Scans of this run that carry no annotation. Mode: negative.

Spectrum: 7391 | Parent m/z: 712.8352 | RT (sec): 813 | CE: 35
m/z | Abundance %
:--- | :---
93.9431 | 12
95.0777 | 13
112.1355 | 13
174.9567 | 47
197.2339 | 13
295.8311 | 15
304.9146 | 100
372.9002 | 17
594.2061 | 14

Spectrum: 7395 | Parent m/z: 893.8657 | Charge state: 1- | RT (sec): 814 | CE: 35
m/z | Abundance %
:--- | :---
140.1864 | 5
177.9388 | 6
255.2313 | 11
267.2311 | 8
269.2474 | 21
281.2473 | 15
283.2625 | 15
295.2639 | 7
387.7614 | 5
397.2767 | 6
513.0430 | 7
529.4830 | 6
893.8666 | 100

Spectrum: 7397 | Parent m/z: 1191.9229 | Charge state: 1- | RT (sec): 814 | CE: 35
m/z | Abundance %
:--- | :---
122.0136 | 9
140.8916 | 9
342.2150 | 13
364.3226 | 14
370.8458 | 13
506.8305 | 13
513.3389 | 13
754.9814 | 15
997.7809 | 22
1013.8210 | 100
1045.2642 | 15
1055.8684 | 80
1070.1006 | 14
1131.1327 | 17

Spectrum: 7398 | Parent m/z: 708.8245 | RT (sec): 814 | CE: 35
m/z | Abundance %
:--- | :---
134.0829 | 34
164.9278 | 100
174.9564 | 96
232.9157 | 30
234.1979 | 32
264.8491 | 36
330.7031 | 35
402.7337 | 39
470.3098 | 32
669.4946 | 42

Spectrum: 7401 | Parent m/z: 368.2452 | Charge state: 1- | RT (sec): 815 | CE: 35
m/z | Abundance %
:--- | :---
67.9460 | 34
96.9629 | 34
111.0337 | 37
185.0418 | 34
224.0765 | 70
239.0460 | 49
296.0970 | 84
324.0923 | 100
343.7660 | 47
356.8325 | 34

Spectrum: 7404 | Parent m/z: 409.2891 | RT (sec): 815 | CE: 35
m/z | Abundance %
:--- | :---
66.4962 | 18
81.9217 | 19
91.4378 | 18
147.2827 | 30
147.2917 | 26
147.3008 | 23
147.3108 | 81
147.3199 | 40
147.3294 | 27
147.3380 | 20
173.4006 | 45
173.4099 | 100
196.6995 | 19
197.1431 | 18
238.4844 | 21

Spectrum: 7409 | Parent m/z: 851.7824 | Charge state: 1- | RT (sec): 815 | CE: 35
m/z | Abundance %
:--- | :---
94.8586 | 10
100.8942 | 12
108.9828 | 14
344.0585 | 22
419.4243 | 98
463.4153 | 29
481.4245 | 90
505.8967 | 28
538.3779 | 26
776.2738 | 29
851.7856 | 100

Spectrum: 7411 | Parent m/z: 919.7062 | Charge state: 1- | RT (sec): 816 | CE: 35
m/z | Abundance %
:--- | :---
610.5109 | 3
741.6052 | 18
742.6076 | 100
760.6197 | 2
874.7034 | 43

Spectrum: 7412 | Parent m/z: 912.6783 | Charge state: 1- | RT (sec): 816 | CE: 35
m/z | Abundance %
:--- | :---
99.0931 | 8
106.0645 | 9
135.0056 | 11
139.1199 | 14
201.9820 | 14
270.0034 | 17
279.8723 | 15
288.9915 | 18
349.0074 | 16
477.9030 | 17
505.5697 | 19
774.5005 | 17
776.5435 | 27
866.5986 | 100

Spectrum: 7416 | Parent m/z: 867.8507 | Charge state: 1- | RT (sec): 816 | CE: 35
m/z | Abundance %
:--- | :---
91.0628 | 4
119.9048 | 5
137.1812 | 5
137.8766 | 6
145.9934 | 7
255.2318 | 15
269.2469 | 34
283.2621 | 12
303.7726 | 8
332.1227 | 8
388.2582 | 8
415.9037 | 8
504.0844 | 7
654.6993 | 8
666.4882 | 8
821.5803 | 28
867.8489 | 100

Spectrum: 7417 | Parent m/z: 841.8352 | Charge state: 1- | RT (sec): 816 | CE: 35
m/z | Abundance %
:--- | :---
94.0219 | 49
99.0381 | 40
102.1175 | 64
105.0247 | 53
115.1224 | 53
116.0293 | 50
152.1774 | 94
162.8403 | 73
174.0865 | 80
197.9212 | 86
235.8559 | 86
253.7140 | 78
269.2468 | 85
796.5558 | 97
831.5504 | 100

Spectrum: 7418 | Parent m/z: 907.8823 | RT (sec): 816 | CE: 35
m/z | Abundance %
:--- | :---
94.8615 | 2
95.0823 | 2
116.0487 | 3
116.8958 | 3
160.8561 | 3
202.1108 | 4
235.0837 | 4
255.2316 | 28
283.2629 | 28
288.9321 | 5
349.0807 | 5
441.0574 | 5
447.4047 | 4
587.0856 | 5
892.5562 | 6
907.8809 | 100

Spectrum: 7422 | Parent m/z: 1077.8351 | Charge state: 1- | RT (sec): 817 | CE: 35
m/z | Abundance %
:--- | :---
154.8659 | 7
235.8439 | 8
327.8479 | 8
375.7925 | 9
437.8224 | 8
646.3536 | 9
668.0891 | 10
942.7829 | 100

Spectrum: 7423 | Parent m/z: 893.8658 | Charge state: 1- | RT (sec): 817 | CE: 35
m/z | Abundance %
:--- | :---
108.8979 | 7
138.1376 | 8
232.8703 | 10
281.2475 | 15
283.2635 | 16
306.2427 | 13
872.0062 | 11
893.8646 | 100

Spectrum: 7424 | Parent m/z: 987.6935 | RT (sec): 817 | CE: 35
m/z | Abundance %
:--- | :---
112.9849 | 5
169.1743 | 2
230.7925 | 2
301.7101 | 2
304.3301 | 2
364.7576 | 2
421.9157 | 2
547.8837 | 2
556.1307 | 2
610.8731 | 2
687.4888 | 3
941.7798 | 100
981.6390 | 3

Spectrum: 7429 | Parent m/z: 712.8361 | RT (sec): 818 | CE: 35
m/z | Abundance %
:--- | :---
119.1543 | 17
174.9565 | 71
175.0301 | 20
201.2379 | 17
240.0195 | 17
304.9147 | 100
325.2504 | 17
440.8884 | 21
486.6960 | 20
538.0016 | 20
545.2793 | 19
600.2682 | 21
662.5243 | 17

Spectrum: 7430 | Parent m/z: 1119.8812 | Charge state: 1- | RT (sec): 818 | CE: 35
m/z | Abundance %
:--- | :---
116.0733 | 4
243.3088 | 7
253.7461 | 5
432.8044 | 5
497.9380 | 5
511.6236 | 5
685.2410 | 5
749.9709 | 7
773.0699 | 6
941.7808 | 100
1055.8671 | 7
1069.6158 | 6

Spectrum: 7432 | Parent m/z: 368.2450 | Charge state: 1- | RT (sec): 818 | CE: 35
m/z | Abundance %
:--- | :---
79.0106 | 26
183.0500 | 33
199.0445 | 41
224.0764 | 53
296.0968 | 63
324.0918 | 100

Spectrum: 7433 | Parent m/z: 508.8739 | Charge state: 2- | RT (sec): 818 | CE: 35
m/z | Abundance %
:--- | :---
101.2127 | 4
105.2174 | 4
146.9603 | 6
149.4264 | 4
173.4005 | 27
173.4100 | 49
174.9551 | 57
182.6459 | 5
184.8498 | 4
204.2552 | 5
261.5571 | 5
264.9261 | 5
276.1417 | 5
304.9123 | 100
366.4000 | 5
372.8977 | 11
687.5533 | 7
897.8696 | 6

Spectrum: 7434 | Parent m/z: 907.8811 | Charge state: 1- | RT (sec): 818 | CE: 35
m/z | Abundance %
:--- | :---
93.8572 | 8
104.0555 | 9
120.0102 | 11
253.1991 | 16
255.2315 | 100
256.2353 | 59
283.2630 | 71
284.2659 | 70
305.2026 | 18
312.0369 | 17
358.8821 | 16

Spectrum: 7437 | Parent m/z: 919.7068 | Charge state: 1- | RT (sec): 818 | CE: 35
m/z | Abundance %
:--- | :---
610.5096 | 3
628.5220 | 3
741.6041 | 19
742.6069 | 100
874.7027 | 38

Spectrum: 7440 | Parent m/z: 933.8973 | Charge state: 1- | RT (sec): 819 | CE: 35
m/z | Abundance %
:--- | :---
133.8865 | 2
169.0623 | 3
208.7834 | 3
255.2316 | 9
274.0519 | 3
278.0987 | 3
281.0924 | 3
281.2470 | 18
283.2628 | 33
312.2967 | 3
352.8865 | 3
364.6775 | 3
393.8454 | 4
397.2761 | 3
933.8978 | 100

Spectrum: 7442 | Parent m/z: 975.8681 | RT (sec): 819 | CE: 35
m/z | Abundance %
:--- | :---
158.9356 | 7
182.1791 | 7
193.8110 | 6
206.8247 | 7
237.2219 | 9
249.1355 | 7
255.2318 | 48
283.2627 | 54
472.1920 | 9
559.6325 | 11
907.8807 | 100
975.8672 | 66

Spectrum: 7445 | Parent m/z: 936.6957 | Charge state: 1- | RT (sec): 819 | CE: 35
m/z | Abundance %
:--- | :---
95.9586 | 49
110.9088 | 48
129.9020 | 69
153.0958 | 71
223.1022 | 80
225.2361 | 74
336.0573 | 100
367.9123 | 89
381.9818 | 84
480.0033 | 90
549.4243 | 79
812.9584 | 81

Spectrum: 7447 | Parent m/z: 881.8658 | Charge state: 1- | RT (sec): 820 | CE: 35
m/z | Abundance %
:--- | :---
92.8831 | 1
97.9877 | 2
100.0995 | 2
148.1931 | 2
150.9876 | 2
153.0019 | 2
153.0705 | 2
156.0305 | 2
208.7600 | 3
208.7709 | 3
255.2310 | 22
283.2624 | 47
338.3124 | 3
341.1853 | 3
447.4283 | 3
462.4257 | 3
513.2084 | 3
881.8652 | 100

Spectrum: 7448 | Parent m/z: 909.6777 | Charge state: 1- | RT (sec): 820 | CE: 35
m/z | Abundance %
:--- | :---
95.0240 | 30
212.7877 | 68
256.2344 | 100
304.0717 | 55

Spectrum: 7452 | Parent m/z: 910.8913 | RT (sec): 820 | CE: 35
m/z | Abundance %
:--- | :---
103.0383 | 4
104.9740 | 4
112.1069 | 5
114.0451 | 4
131.0232 | 4
255.2314 | 11
256.2350 | 14
263.2756 | 6
268.0960 | 6
283.2628 | 11
284.2666 | 14
312.1369 | 5
365.3976 | 6
417.7619 | 6
427.2559 | 6
614.5479 | 7
910.8908 | 100

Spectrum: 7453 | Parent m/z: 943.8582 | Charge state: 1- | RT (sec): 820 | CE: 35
m/z | Abundance %
:--- | :---
97.9019 | 6
151.1903 | 7
218.8217 | 9
255.2315 | 31
283.2627 | 39
337.9332 | 9
372.6893 | 9
533.8317 | 10
629.0484 | 9
696.6989 | 9
830.3923 | 10
907.8815 | 100
911.6174 | 9

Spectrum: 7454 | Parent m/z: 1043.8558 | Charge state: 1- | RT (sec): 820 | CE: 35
m/z | Abundance %
:--- | :---
110.9499 | 10
241.9417 | 15
255.2319 | 27
283.2623 | 35
496.4331 | 16
822.9171 | 17
907.8795 | 79
975.8687 | 100

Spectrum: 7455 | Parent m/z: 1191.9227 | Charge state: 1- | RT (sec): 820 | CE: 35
m/z | Abundance %
:--- | :---
109.9961 | 10
121.8878 | 10
147.9179 | 14
250.9874 | 15
299.6975 | 18
309.2763 | 15
410.9338 | 16
577.5282 | 15
767.0789 | 16
886.5504 | 20
918.1517 | 17
1013.8185 | 89
1055.8695 | 100

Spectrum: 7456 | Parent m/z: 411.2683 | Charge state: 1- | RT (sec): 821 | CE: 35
m/z | Abundance %
:--- | :---
78.9183 | 100
80.0403 | 45
92.8998 | 50
103.9938 | 42
137.0242 | 42
217.2622 | 44

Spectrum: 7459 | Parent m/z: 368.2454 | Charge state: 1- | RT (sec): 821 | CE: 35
m/z | Abundance %
:--- | :---
76.0426 | 32
98.1136 | 40
188.9136 | 36
224.0755 | 44
296.0966 | 67
324.0921 | 100
362.9472 | 38

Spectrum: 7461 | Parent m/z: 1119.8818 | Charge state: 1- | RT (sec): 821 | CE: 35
m/z | Abundance %
:--- | :---
119.8515 | 4
124.1236 | 5
155.1305 | 5
225.1862 | 6
225.9893 | 6
342.1110 | 6
413.3769 | 6
504.9506 | 7
632.5256 | 7
647.3567 | 7
674.1046 | 8
755.2524 | 6
919.7853 | 6
941.7808 | 100

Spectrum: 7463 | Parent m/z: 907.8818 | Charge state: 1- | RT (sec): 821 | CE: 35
m/z | Abundance %
:--- | :---
100.8746 | 1
100.8790 | 2
237.2210 | 2
255.2315 | 34
265.2521 | 2
269.2471 | 2
283.2627 | 40
907.8809 | 100

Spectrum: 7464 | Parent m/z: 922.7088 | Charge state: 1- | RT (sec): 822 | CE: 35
m/z | Abundance %
:--- | :---
101.0571 | 3
103.8673 | 3
120.8428 | 5
126.8749 | 5
145.0686 | 4
150.1899 | 6
174.9554 | 6
249.2965 | 6
361.2894 | 8
402.8426 | 7
742.6064 | 31
743.6070 | 40
744.6077 | 100
876.7010 | 53

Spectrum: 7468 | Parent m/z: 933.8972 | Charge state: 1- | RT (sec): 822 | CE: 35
m/z | Abundance %
:--- | :---
126.8988 | 1
255.2312 | 5
263.2363 | 1
281.2468 | 44
283.2626 | 15
286.9343 | 1
347.7535 | 1
429.8823 | 1
594.3088 | 1
609.2068 | 1
618.7886 | 1
694.2572 | 1
933.8961 | 100

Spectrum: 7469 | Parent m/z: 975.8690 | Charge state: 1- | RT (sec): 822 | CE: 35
m/z | Abundance %
:--- | :---
106.9345 | 4
111.0180 | 4
115.8626 | 5
180.1786 | 6
191.8672 | 6
203.1108 | 7
223.8578 | 6
255.2318 | 32
256.2350 | 9
258.8214 | 6
283.2627 | 45
284.2668 | 9
748.0027 | 7
782.4081 | 8
908.8853 | 100

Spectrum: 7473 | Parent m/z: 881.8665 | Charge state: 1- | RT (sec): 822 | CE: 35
m/z | Abundance %
:--- | :---
97.9841 | 1
97.9881 | 2
255.2313 | 27
265.2519 | 3
269.2467 | 1
283.2625 | 48
881.8647 | 100

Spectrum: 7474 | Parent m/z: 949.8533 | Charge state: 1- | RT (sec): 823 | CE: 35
m/z | Abundance %
:--- | :---
97.9177 | 4
103.9099 | 4
150.0796 | 4
162.7956 | 5
181.1600 | 5
255.2316 | 31
283.2626 | 64
334.1891 | 6
384.7498 | 6
399.1324 | 6
527.0504 | 6
697.4922 | 8
771.6412 | 9
881.8652 | 100
949.8524 | 85

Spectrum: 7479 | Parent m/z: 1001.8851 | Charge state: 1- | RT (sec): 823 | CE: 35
m/z | Abundance %
:--- | :---
101.1218 | 10
139.0114 | 18
178.0510 | 13
223.0030 | 18
235.7877 | 17
270.1298 | 20
281.2469 | 45
341.0873 | 19
376.2783 | 16
933.8964 | 100
1001.8912 | 27

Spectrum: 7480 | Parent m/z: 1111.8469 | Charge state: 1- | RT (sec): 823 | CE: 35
m/z | Abundance %
:--- | :---
141.8662 | 26
169.8348 | 30
185.8987 | 27
283.2633 | 71
327.7274 | 31
933.6668 | 79
941.7853 | 86
943.7874 | 100
975.8663 | 72
977.2028 | 37

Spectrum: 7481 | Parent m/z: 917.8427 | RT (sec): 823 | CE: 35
m/z | Abundance %
:--- | :---
95.0454 | 5
152.9424 | 7
159.9760 | 7
161.1715 | 7
168.1592 | 8
205.7970 | 7
255.2318 | 13
283.2631 | 31
291.9414 | 9
295.0295 | 10
361.4188 | 9
502.3013 | 10
632.5012 | 8
641.8265 | 8
881.8663 | 100

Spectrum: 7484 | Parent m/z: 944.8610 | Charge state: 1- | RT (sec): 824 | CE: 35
m/z | Abundance %
:--- | :---
283.2618 | 18
285.8593 | 14
602.8160 | 14
612.3580 | 17
627.5490 | 15
698.9271 | 16
796.0129 | 14
822.9487 | 15
908.8840 | 100

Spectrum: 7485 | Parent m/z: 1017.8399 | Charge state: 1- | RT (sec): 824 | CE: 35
m/z | Abundance %
:--- | :---
110.9971 | 9
113.1326 | 10
188.9651 | 13
197.9808 | 14
231.9433 | 15
255.2317 | 40
265.9583 | 14
273.7395 | 18
281.0558 | 17
283.2633 | 47
338.7441 | 16
377.0340 | 18
428.0159 | 16
431.0679 | 18
604.0328 | 18
627.2144 | 17
881.8655 | 68
949.8531 | 100

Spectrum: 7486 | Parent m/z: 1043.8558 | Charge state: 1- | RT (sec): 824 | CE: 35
m/z | Abundance %
:--- | :---
101.1273 | 13
120.8894 | 13
122.8996 | 12
255.2314 | 37
280.9292 | 17
283.2628 | 41
295.1549 | 18
311.7611 | 17
323.7903 | 16
333.4124 | 17
390.9918 | 18
739.3751 | 22
787.7938 | 16
825.7354 | 17
845.3023 | 18
848.9299 | 21
907.8792 | 65
975.8680 | 100

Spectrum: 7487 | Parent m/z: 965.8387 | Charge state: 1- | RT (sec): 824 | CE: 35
m/z | Abundance %
:--- | :---
283.2639 | 34
298.2525 | 24
335.0328 | 24
410.8569 | 25
435.2935 | 22
437.8425 | 31
489.3534 | 29
525.7748 | 27
564.4687 | 26
641.4438 | 25
687.0995 | 28
965.8383 | 100

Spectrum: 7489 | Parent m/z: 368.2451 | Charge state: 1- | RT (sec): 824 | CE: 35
m/z | Abundance %
:--- | :---
128.1450 | 31
129.1032 | 26
183.0494 | 54
224.0764 | 80
296.0967 | 55
324.0913 | 100
366.0583 | 33

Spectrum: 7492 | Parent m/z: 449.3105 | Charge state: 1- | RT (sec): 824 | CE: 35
m/z | Abundance %
:--- | :---
99.1654 | 9
111.4067 | 9
173.4080 | 100
174.3727 | 8
202.1945 | 9
334.5478 | 8
371.5411 | 9
406.5320 | 8

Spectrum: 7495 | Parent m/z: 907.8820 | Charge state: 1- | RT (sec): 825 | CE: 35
m/z | Abundance %
:--- | :---
100.8747 | 1
100.8790 | 2
255.2314 | 22
265.2524 | 2
269.2470 | 1
281.2469 | 9
283.2627 | 37
907.8807 | 100

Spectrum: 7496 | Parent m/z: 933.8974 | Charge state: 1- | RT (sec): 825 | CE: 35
m/z | Abundance %
:--- | :---
103.8706 | 11
104.9748 | 14
140.9068 | 15
155.8610 | 18
281.2468 | 94
282.2505 | 100
284.2666 | 22
314.9411 | 24
579.4349 | 25
760.4799 | 26
777.3882 | 22
789.9176 | 24
799.8666 | 24

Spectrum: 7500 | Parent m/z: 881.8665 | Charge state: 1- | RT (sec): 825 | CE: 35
m/z | Abundance %
:--- | :---
97.9841 | 1
97.9881 | 2
237.2210 | 1
255.2314 | 29
265.2520 | 2
269.2469 | 1
283.2626 | 40
881.8651 | 100

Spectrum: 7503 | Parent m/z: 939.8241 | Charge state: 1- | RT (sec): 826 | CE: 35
m/z | Abundance %
:--- | :---
109.9296 | 13
133.1425 | 16
147.1431 | 15
185.1970 | 17
186.0922 | 15
250.7265 | 18
283.2618 | 27
641.5032 | 21
881.8655 | 25
893.6231 | 32
910.2526 | 24
939.8241 | 100

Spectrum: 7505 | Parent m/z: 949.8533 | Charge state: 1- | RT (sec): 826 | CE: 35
m/z | Abundance %
:--- | :---
119.8916 | 4
148.9490 | 6
186.1603 | 5
255.2314 | 47
265.2523 | 7
283.2625 | 84
405.1331 | 7
514.6813 | 7
763.3986 | 7
771.6383 | 7
881.8652 | 83
885.4868 | 8
949.8521 | 100

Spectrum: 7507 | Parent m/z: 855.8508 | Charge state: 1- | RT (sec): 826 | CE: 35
m/z | Abundance %
:--- | :---
103.0395 | 2
133.9041 | 2
208.8582 | 3
219.8079 | 3
255.2312 | 24
283.2622 | 42
420.1515 | 4
436.8583 | 4
609.0319 | 4
855.8491 | 100

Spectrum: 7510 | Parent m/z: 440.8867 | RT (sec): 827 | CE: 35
m/z | Abundance %
:--- | :---
88.8665 | 7
146.9605 | 32
163.9586 | 6
174.9552 | 95
214.1700 | 6
217.2329 | 6
244.8247 | 6
304.9127 | 100
419.7540 | 7

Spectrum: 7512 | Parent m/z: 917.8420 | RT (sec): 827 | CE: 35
m/z | Abundance %
:--- | :---
102.9928 | 8
108.8984 | 7
108.9869 | 8
164.7933 | 10
179.0217 | 9
204.9597 | 11
255.2323 | 14
283.2626 | 43
284.7208 | 11
419.3170 | 11
444.9720 | 12
448.0802 | 13
450.4726 | 12
725.1601 | 12
881.8656 | 100
903.3413 | 15

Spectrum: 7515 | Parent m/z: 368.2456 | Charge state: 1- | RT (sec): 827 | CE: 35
m/z | Abundance %
:--- | :---
167.0929 | 40
172.1507 | 43
183.0497 | 38
224.0762 | 56
296.0962 | 71
324.0923 | 100
330.7383 | 40

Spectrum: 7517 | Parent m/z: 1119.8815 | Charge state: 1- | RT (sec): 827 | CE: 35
m/z | Abundance %
:--- | :---
119.9439 | 4
124.1370 | 4
151.1196 | 4
186.8059 | 5
319.1642 | 5
359.1036 | 6
405.6638 | 6
556.8685 | 7
636.9894 | 6
687.4887 | 7
941.7806 | 100

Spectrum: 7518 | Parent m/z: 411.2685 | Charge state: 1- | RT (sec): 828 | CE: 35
m/z | Abundance %
:--- | :---
72.0418 | 35
76.9926 | 42
78.9184 | 100
123.8304 | 36
133.0557 | 39
222.9168 | 39
335.7058 | 45

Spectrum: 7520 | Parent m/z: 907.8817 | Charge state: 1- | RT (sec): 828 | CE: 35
m/z | Abundance %
:--- | :---
100.8747 | 2
100.8788 | 2
158.0743 | 1
167.1193 | 1
205.8070 | 1
241.8599 | 1
253.2157 | 1
255.2313 | 12
263.2366 | 1
265.2520 | 1
281.2469 | 24
283.2625 | 21
299.8738 | 1
618.3597 | 1
713.2082 | 1
907.8809 | 100

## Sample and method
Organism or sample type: Homo sapiens
Acquired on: Obitrap ID-X Tribrid
This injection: method: HILIC, negative ESI, metabolomics; clinical group: deceased body donor; decomposition stage: Skeletonised; material: tibial bone; time: 872 days post-mortem
Project: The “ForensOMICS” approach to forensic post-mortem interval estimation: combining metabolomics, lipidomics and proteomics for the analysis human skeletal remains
